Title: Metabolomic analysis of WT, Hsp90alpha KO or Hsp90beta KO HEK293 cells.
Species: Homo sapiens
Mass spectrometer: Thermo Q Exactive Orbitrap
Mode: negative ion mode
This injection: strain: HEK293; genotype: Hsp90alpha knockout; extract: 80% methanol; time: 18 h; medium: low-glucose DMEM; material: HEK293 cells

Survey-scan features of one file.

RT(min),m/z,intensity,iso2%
12.16,621.172,5.5e4,-
12.16,108.852,5.2e4,-
12.16,222.077,4.8e4,-
12.16,199.098,4.2e4,-
12.18,430.035,3.7e5,-
12.18,730.087,2.1e5,-
12.18,817.125,1.1e5,-
12.18,261.109,7.5e4,-
12.18,258.453,6.8e4,-
12.18,128.072,5.7e4,-
12.18,237.125,5.6e4,-
12.18,142.015,5.3e4,-
12.18,171.078,4.8e4,-
12.18,139.017,4.7e4,-
12.18,183.103,4.6e4,-
12.18,145.026,3.8e4,-
12.20,616.113,2.9e5,-
12.20,308.052,2.6e5,-
12.20,735.045,9.7e4,-
12.20,329.987,8.0e4,-
12.20,156.912,7.1e4,-
12.20,79.361,6.9e4,-
12.20,331.000,6.9e4,-
12.20,161.036,6.6e4,-
12.20,91.031,6.1e4,-
12.20,140.047,5.2e4,-
12.20,127.076,4.6e4,-
12.20,154.026,4.4e4,-
12.20,208.037,3.9e4,-
12.20,135.020,3.8e4,-
12.20,101.036,3.8e4,-
12.20,125.044,3.4e4,-
12.22,168.991,3.3e5,-
12.22,617.024,3.1e5,-
12.22,383.113,1.6e5,-
12.22,715.004,1.4e5,-
12.22,427.964,8.2e4,-
12.22,128.045,5.2e4,-
12.22,239.035,4.7e4,-
12.22,183.041,3.9e4,-
12.24,367.955,3.3e5,-
12.24,266.968,2.8e5,-
12.24,303.537,2.6e5,-
12.24,241.060,2.3e5,-
12.24,529.016,2.3e5,-
12.24,247.039,2.1e5,-
12.24,621.981,1.6e5,-
12.24,306.547,1.4e5,-
12.24,421.006,9.7e4,-
12.24,388.065,9.6e4,-
12.24,704.060,9.5e4,-
12.24,525.941,9.4e4,-
12.24,250.049,9.3e4,-
12.24,271.994,9.2e4,-
12.24,362.103,7.5e4,-
12.24,170.997,5.3e4,-
12.24,150.020,5.3e4,-
12.24,140.987,5.3e4,-
12.24,201.113,5.1e4,-
12.26,277.033,2.7e5,-
12.26,601.939,2.4e5,-
12.26,304.039,2.0e5,-
12.26,219.062,1.9e5,-
12.26,329.005,1.7e5,-
12.26,699.922,1.2e5,-
12.26,119.026,1.1e5,-
12.26,360.002,1.0e5,-
12.26,369.995,9.8e4,-
12.26,213.026,7.7e4,-
12.26,180.034,7.6e4,-
12.26,236.044,6.4e4,-
12.26,169.026,6.3e4,-
12.26,392.114,6.2e4,-
12.28,224.023,3.9e5,-
12.28,231.027,2.6e5,-
12.28,126.031,2.1e5,-
12.28,110.036,1.7e5,-
12.28,305.069,1.2e5,-
12.28,262.093,8.3e4,-
12.28,291.990,8.2e4,-
12.30,176.946,3.4e5,-
12.30,99.009,2.8e5,-
12.30,487.110,2.0e5,-
12.30,398.026,1.9e5,-
12.30,280.036,1.7e5,-
12.30,193.953,1.4e5,-
12.30,406.004,1.0e5,-
12.30,527.905,9.4e4,-
12.30,322.000,9.2e4,-
12.30,91.030,5.3e4,-
12.32,332.006,3.0e5,-
12.32,93.034,9.5e4,-
12.32,80.963,9.1e4,-
12.32,176.998,9.1e4,-
12.32,82.521,8.3e4,-
12.32,307.676,5.3e4,-
12.32,232.022,4.2e4,-
12.32,94.317,3.6e4,-
12.34,96.944,2.8e5,-
12.34,214.996,2.7e5,-
12.34,96.994,2.2e5,-
12.34,575.314,9.5e4,-
12.34,267.962,6.4e4,-
12.34,349.986,5.3e4,-
12.34,401.667,3.6e4,-
12.36,246.073,2.2e5,-
12.36,73.233,2.1e5,-
12.36,140.035,1.9e5,-
12.36,245.007,1.5e5,-
12.36,338.989,1.3e5,-
12.36,202.072,1.3e5,-
12.36,212.075,1.0e5,-
12.36,226.012,6.7e4,-
12.36,130.060,5.9e4,-
12.36,616.534,5.8e4,-
12.36,180.067,4.1e4,-
12.38,167.997,3.3e5,-
12.38,198.918,1.9e5,-
12.38,142.975,1.6e5,-
12.38,73.215,1.5e5,-
12.38,791.334,1.3e5,-
12.38,131.091,1.3e5,-
12.38,537.740,1.1e5,-
12.38,140.977,1.0e5,-
12.38,99.762,6.1e4,-
12.38,202.903,4.8e4,-
12.38,70.155,4.2e4,-
12.38,251.237,3.4e4,-
12.40,392.904,2.2e5,-
12.40,229.012,2.1e5,-
12.40,194.967,2.1e5,-
12.40,99.020,1.5e5,-
12.40,345.009,1.3e5,-
12.40,95.025,1.2e5,-
12.40,210.963,1.1e5,-
12.40,82.521,1.0e5,-
12.40,653.791,9.4e4,-
12.40,231.019,9.0e4,-
12.42,194.932,3.2e5,-
12.42,782.821,3.2e5,-
12.42,194.963,2.1e5,-
12.42,81.559,1.3e5,-
12.42,742.342,1.2e5,-
12.42,77.884,1.1e5,-
12.42,153.170,9.4e4,-
12.42,187.002,9.2e4,-
12.42,143.829,5.1e4,-
12.44,291.005,4.1e5,-
12.44,404.053,2.2e5,-
12.44,194.929,2.0e5,-
12.44,326.989,1.6e5,-
12.44,83.014,1.4e5,-
12.44,327.061,1.3e5,-
12.44,274.913,1.1e5,-
12.44,124.036,8.3e4,-
12.44,75.953,3.7e4,-
12.46,194.960,4.5e5,-
12.46,178.035,1.1e5,-
12.46,184.062,1.0e5,-
12.46,146.028,1.0e5,-
12.46,81.560,9.4e4,-
12.46,399.046,8.1e4,-
12.46,155.653,4.5e4,-
12.48,109.041,1.7e5,-
12.48,880.803,1.7e5,-
12.48,96.980,1.6e5,-
12.48,175.025,1.5e5,-
12.48,194.977,1.4e5,-
12.48,194.969,1.1e5,-
12.48,490.881,1.0e5,-
12.48,79.966,8.7e4,-
12.48,241.217,8.2e4,-
12.48,192.014,7.9e4,-
12.48,159.965,3.9e4,-
12.48,328.995,3.7e4,-
12.50,322.045,2.3e5,-
12.50,113.044,1.0e5,-
12.50,176.875,8.0e4,-
12.50,194.908,3.9e4,-
12.52,684.840,3.6e5,-
12.52,194.873,2.3e5,-
12.52,198.017,1.2e5,-
12.52,420.021,1.1e5,-
12.52,181.026,7.2e4,-
12.52,449.152,7.1e4,-
12.52,889.316,7.0e4,-
12.52,173.118,6.6e4,-
12.52,398.886,3.6e4,-
12.54,489.994,1.5e5,-
12.54,213.026,9.6e4,-
12.54,148.053,7.8e4,-
12.54,131.045,7.6e4,-
12.54,588.861,6.8e4,-
12.54,362.016,6.7e4,-
12.56,356.999,3.1e5,-
12.56,207.051,1.8e5,-
12.56,124.004,1.1e5,-
12.56,978.785,8.3e4,-
12.56,415.846,7.4e4,-
12.56,262.033,7.2e4,-
